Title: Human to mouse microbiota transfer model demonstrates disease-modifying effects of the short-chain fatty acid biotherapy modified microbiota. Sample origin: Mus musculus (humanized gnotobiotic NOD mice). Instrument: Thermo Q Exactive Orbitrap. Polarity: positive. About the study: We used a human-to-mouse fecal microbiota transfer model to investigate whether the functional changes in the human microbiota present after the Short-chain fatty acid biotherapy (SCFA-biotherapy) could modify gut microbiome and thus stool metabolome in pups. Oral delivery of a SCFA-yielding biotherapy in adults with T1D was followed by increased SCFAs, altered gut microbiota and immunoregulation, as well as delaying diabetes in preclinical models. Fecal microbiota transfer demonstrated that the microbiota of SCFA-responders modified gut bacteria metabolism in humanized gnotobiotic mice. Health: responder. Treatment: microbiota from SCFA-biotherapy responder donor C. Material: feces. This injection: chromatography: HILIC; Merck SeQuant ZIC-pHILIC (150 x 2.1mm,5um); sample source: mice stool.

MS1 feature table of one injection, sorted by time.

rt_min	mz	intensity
12.73	383.2296	1.2e6
12.75	299.1364	2.8e6
12.75	380.1810	1.4e6
12.75	372.1424	1.2e6
12.75	308.1608	1.1e6
12.76	190.1187	1.1e6
12.76	408.1186	1.0e6
12.78	168.9465	2.1e6
12.78	210.0979	1.7e6
12.78	255.1459	1.7e6
12.78	315.1539	1.5e6
12.78	427.1844	1.1e6
12.78	409.1740	1.0e6
12.78	416.2146	1.0e6
12.79	116.0549	4.9e6
12.79	411.2243	2.6e6
12.79	211.0698	1.6e6
12.79	362.1442	1.0e6
12.81	180.0871	3.9e6
12.81	245.1136	3.2e6
12.81	169.0280	1.4e6
12.81	332.1474	1.0e6
12.82	189.0876	5.9e6
12.82	128.0708	4.0e6
12.82	196.0588	2.8e6
12.82	337.1625	2.4e6
12.82	186.1131	2.2e6
12.82	143.0818	2.2e6
12.82	218.0407	2.1e6
12.82	320.0975	1.5e6
12.82	379.1489	1.0e6
12.84	288.2037	3.9e6
12.84	215.0531	3.2e6
12.84	210.1131	3.0e6
12.84	234.9182	1.5e6
12.84	298.1505	1.2e6
12.84	313.1386	1.2e6
12.84	133.0499	1.1e6
12.84	366.1399	1.0e6
12.85	375.1398	3.7e6
